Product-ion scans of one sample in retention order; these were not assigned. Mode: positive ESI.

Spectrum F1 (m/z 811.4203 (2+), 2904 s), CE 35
# ProductMz|rel. int.
736.7636|1000
680.2169|552
737.4784|367
788.5079|228
1165.4653|199
666.2608|155
680.9818|146
722.8542|143
1164.5115|82
1066.4758|78
1222.6107|76
794.1204|69
728.1273|68
1166.5131|68
793.2680|63
1223.4780|45
723.5010|42
1065.4556|41
994.4464|41
995.4112|36
1221.6233|34
666.9662|32

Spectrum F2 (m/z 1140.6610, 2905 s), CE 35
# ProductMz|rel. int.
1082.5685|1000
1081.6260|934
1122.5983|405
1121.6364|354
1011.6134|48
1010.4924|45
1112.7007|36
1054.5464|31

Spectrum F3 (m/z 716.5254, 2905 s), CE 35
# ProductMz|rel. int.
575.4484|1000

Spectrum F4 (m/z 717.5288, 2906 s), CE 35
# ProductMz|rel. int.
576.3385|1000

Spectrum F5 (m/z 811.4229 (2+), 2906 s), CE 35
# ProductMz|rel. int.
736.7866|1000
680.2551|449
737.4979|378
681.0781|177
1165.4866|176
788.2969|147
666.2606|146
722.8353|102
1066.4686|94
1222.6013|88
793.7160|83
728.1036|82
1164.4812|82
789.0219|62
1166.4707|56
1065.5083|53
723.5063|48
666.9501|45
995.5337|39
1221.5255|38

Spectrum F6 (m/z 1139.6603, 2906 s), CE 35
# ProductMz|rel. int.
1081.5431|1000
1121.5332|412
1010.4735|52
1053.5566|32

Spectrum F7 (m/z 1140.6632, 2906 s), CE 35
# ProductMz|rel. int.
1082.5713|1000
1122.5752|373
1081.6000|252
1121.6699|74
1011.5892|43
1054.6057|37

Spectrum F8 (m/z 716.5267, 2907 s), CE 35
# ProductMz|rel. int.
575.5329|1000
574.9203|46

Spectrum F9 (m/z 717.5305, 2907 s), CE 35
# ProductMz|rel. int.
576.4873|1000
575.6601|157

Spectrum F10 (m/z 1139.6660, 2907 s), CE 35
# ProductMz|rel. int.
1081.5820|1000
1121.5341|377
1010.5537|43
1082.5046|41

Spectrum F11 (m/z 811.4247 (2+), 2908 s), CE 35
# ProductMz|rel. int.
736.7538|1000
680.2433|463
737.5145|346
1165.4092|240
788.5617|221
680.9976|206
666.2333|130
722.7147|118
793.6925|91
1222.6328|88
728.0349|74
1166.4592|73
1066.4821|70
1164.4785|56
723.4717|53
666.9496|51
1065.4285|44
802.2245|42
995.4684|35
1221.5460|32

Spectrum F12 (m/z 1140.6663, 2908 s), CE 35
# ProductMz|rel. int.
1082.6158|1000
1122.6100|414
1081.7908|356
1121.7047|96
1011.6267|43

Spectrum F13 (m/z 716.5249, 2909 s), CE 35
# ProductMz|rel. int.
575.4597|1000

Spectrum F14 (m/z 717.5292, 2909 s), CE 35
# ProductMz|rel. int.
576.5722|1000
575.8954|358

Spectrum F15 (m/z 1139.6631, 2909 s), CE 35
# ProductMz|rel. int.
1081.5627|1000
1121.5442|418
1010.4849|47
1111.6633|35
1082.6332|34
1053.6248|31

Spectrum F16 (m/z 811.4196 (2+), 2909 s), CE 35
# ProductMz|rel. int.
736.9404|1000
680.4011|569
1165.4973|153
788.4844|150
666.4491|146
722.7283|79
793.6299|71
1222.5642|68
1164.4874|64
738.0112|47
1166.4928|45
1066.4980|45
802.0922|44
728.1974|41
681.3419|34
1065.4965|32
723.4081|31

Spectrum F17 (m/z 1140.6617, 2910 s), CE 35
# ProductMz|rel. int.
1081.5933|1000
1082.5779|889
1122.6238|366
1121.6245|355
1010.5847|46
1011.5554|31
1054.6742|30
1112.6035|30

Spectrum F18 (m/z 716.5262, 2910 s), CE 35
# ProductMz|rel. int.
575.4763|1000

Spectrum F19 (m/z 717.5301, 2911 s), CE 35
# ProductMz|rel. int.
576.3785|1000

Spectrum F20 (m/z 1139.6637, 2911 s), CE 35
# ProductMz|rel. int.
1081.5295|1000
1121.5703|378
1010.6476|35
1082.4584|33

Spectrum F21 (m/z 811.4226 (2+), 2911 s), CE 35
# ProductMz|rel. int.
736.7701|1000
680.2421|599
737.4985|382
788.5527|300
1165.5054|212
681.0079|209
666.3752|176
722.7650|114
1164.5623|106
793.5363|104
1066.6017|82
1166.5573|77
728.0425|74
1222.5664|74
802.0374|51
723.4651|49
995.4943|46
1221.6423|44
1065.5165|42
1223.4879|40
794.3835|39

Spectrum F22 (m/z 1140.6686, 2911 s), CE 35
# ProductMz|rel. int.
1082.5955|1000
1081.5643|967
1122.5925|376
1121.5857|371
1010.4761|39
1011.6182|33
1112.6227|31

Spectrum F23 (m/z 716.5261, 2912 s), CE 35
# ProductMz|rel. int.
575.4161|1000

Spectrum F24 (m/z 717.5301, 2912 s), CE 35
# ProductMz|rel. int.
576.3704|1000

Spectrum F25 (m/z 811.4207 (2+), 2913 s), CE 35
# ProductMz|rel. int.
736.8018|1000
680.4014|619
737.6168|202
788.4572|193
1165.5452|145
722.9907|135
1164.4736|81
1222.5520|81
666.5352|79
794.0847|78
1066.5184|68
1166.4744|47
665.8351|44
1065.4563|37
793.2382|35
995.4617|35
1221.7195|34
728.5190|34
308.2852|32

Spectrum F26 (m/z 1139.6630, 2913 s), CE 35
# ProductMz|rel. int.
1081.5366|1000
1121.5795|397
1010.4648|39
1053.5728|33

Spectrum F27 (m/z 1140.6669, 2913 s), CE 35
# ProductMz|rel. int.
1082.5797|1000
1081.5813|388
1122.5981|365
1121.6552|145
1011.6000|43

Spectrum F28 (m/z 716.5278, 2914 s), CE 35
# ProductMz|rel. int.
575.4265|1000

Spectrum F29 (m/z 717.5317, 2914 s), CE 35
# ProductMz|rel. int.
576.4206|1000
575.6766|165

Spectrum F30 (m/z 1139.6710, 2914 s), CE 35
# ProductMz|rel. int.
1081.5490|1000
1121.6226|428
1010.5060|38

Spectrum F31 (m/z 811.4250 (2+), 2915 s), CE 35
# ProductMz|rel. int.
736.9708|1000
680.4069|504
788.4276|212
1165.5521|134
722.9358|126
666.2744|104
793.6484|95
1222.7798|55
1066.5281|54
1166.5378|52
1164.4846|50
1065.4685|41
802.0652|38
737.9394|34

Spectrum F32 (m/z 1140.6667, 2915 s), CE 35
# ProductMz|rel. int.
1082.5753|1000
1122.5283|434
1081.5835|347
1121.5613|131
1011.5659|35

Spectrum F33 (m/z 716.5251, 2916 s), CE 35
# ProductMz|rel. int.
575.4310|1000

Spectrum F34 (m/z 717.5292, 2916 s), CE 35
# ProductMz|rel. int.
576.4604|1000
575.5557|140

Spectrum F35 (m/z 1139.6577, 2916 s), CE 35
# ProductMz|rel. int.
1081.5375|1000
1121.5903|396
1010.5494|49
1053.6129|32

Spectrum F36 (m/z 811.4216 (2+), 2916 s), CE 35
# ProductMz|rel. int.
736.9677|1000
680.2674|390
788.5466|198
1165.5537|140
722.8336|119
681.0162|118
666.3912|114
793.7568|91
1066.4215|59
1164.5944|58
1222.5474|58
737.9954|54
727.6868|41
728.5700|40
1065.4148|37
723.5580|34
1166.6017|32
1221.5778|30

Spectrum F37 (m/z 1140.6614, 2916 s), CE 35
# ProductMz|rel. int.
1082.6207|1000
1081.6064|620
1122.5920|434
1121.6558|209
1011.5736|34
1054.5708|34

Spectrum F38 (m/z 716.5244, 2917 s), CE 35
# ProductMz|rel. int.
575.4217|1000

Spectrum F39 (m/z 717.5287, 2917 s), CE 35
# ProductMz|rel. int.
576.4379|1000
575.5639|156

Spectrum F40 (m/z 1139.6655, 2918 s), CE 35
# ProductMz|rel. int.
1081.5504|1000
1121.5613|404
1010.4619|42
1053.5635|32

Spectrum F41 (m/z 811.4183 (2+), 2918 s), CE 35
# ProductMz|rel. int.
737.1057|1000
680.3771|587
788.5222|238
736.4952|194
1165.5601|178
723.0722|165
666.4581|136
1164.5598|84
793.6415|83
1066.4274|78
1222.5385|70
802.2023|62
728.5040|61
794.4199|52
1166.6035|45
727.7532|44
1221.6179|39
1065.4720|39
995.3753|38
1223.4237|34
681.4022|34

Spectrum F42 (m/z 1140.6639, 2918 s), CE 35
# ProductMz|rel. int.
1082.5629|1000
1081.5973|890
1122.5457|472
1121.5350|310
1011.5447|39
1010.4609|34
1054.7393|32
1112.6174|30

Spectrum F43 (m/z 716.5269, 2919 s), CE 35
# ProductMz|rel. int.
575.4754|1000

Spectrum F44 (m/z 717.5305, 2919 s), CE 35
# ProductMz|rel. int.
576.4299|1000
575.6443|141

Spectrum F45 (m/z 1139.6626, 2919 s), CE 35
# ProductMz|rel. int.
1081.5636|1000
1121.5857|388
1010.5183|35
1082.5167|33

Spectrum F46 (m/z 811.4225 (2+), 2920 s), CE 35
# ProductMz|rel. int.
736.9550|1000
680.3080|494
1165.4758|158
788.3570|140
681.1240|125
666.2669|120
722.7888|96
788.9946|79
1222.5470|78
723.6044|77
793.6418|72
728.0209|68
1066.4481|63
1164.4744|63
1166.5756|61
737.8863|56
667.0932|48
1065.5294|44
995.4254|41

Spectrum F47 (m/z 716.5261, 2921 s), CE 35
# ProductMz|rel. int.
575.4424|1000

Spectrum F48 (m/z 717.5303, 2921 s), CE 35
# ProductMz|rel. int.
576.3408|1000

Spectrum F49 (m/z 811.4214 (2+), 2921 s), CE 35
# ProductMz|rel. int.
736.7538|1000
680.2413|481
788.5206|288
737.4689|282
1165.4938|214
666.1346|151
722.7540|122
680.8970|118
793.9813|83
1222.4375|72
1166.4954|68
1164.3982|68
995.4571|59
1066.4005|58
723.4486|57
666.9813|54
728.1298|51
1065.4658|48
802.1672|45
793.2248|44
1221.4891|35
308.1946|31

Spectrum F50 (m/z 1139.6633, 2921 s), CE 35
# ProductMz|rel. int.
1081.5836|1000
1121.5885|397
1010.6110|37
1053.5654|33

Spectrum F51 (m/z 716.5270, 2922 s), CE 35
# ProductMz|rel. int.
575.4984|1000

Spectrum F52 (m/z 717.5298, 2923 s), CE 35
# ProductMz|rel. int.
576.5583|1000
575.6501|192

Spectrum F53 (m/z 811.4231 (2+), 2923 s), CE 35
# ProductMz|rel. int.
736.7656|1000
680.2539|513
737.4594|314
788.4566|228
1165.5179|200
680.9498|166
722.8440|132
666.3270|113
1164.4850|87
1066.4783|83
728.1908|81
1222.5759|75
794.0442|69
1166.5665|55
793.2689|50
723.6223|49
802.0681|46
1065.4480|40
994.6264|35
995.5454|32
667.0284|31

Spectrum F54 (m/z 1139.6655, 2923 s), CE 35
# ProductMz|rel. int.
1081.5088|1000
1121.5773|378
1010.5629|45
1082.5326|32
1111.6887|31

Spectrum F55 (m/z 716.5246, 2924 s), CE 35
# ProductMz|rel. int.
575.4065|1000

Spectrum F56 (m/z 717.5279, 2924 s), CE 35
# ProductMz|rel. int.
576.4873|1000
575.6980|165

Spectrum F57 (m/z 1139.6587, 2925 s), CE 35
# ProductMz|rel. int.
1081.5610|1000
1121.5112|384
1010.4609|38

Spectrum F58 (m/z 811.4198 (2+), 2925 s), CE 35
# ProductMz|rel. int.
736.7597|1000
680.3634|619
737.5046|348
788.5245|241
1165.5164|175
723.1550|136
666.4689|121
793.7203|117
1164.5713|100
1222.5098|88
1066.4207|71
1166.5470|64
1065.4042|43
722.5352|35
994.4272|35
727.8199|31
995.4827|31

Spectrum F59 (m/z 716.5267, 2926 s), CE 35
# ProductMz|rel. int.
575.4489|1000

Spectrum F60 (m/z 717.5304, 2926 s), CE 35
# ProductMz|rel. int.
576.4593|1000
575.5859|132

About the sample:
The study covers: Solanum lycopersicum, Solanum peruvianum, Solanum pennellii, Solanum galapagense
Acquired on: LTQ-FT (Thermo Fisher Scientific)
Sample: tissue: fruit; cultivar: LA1589; organism: Solanum pimpinellifolium
Project: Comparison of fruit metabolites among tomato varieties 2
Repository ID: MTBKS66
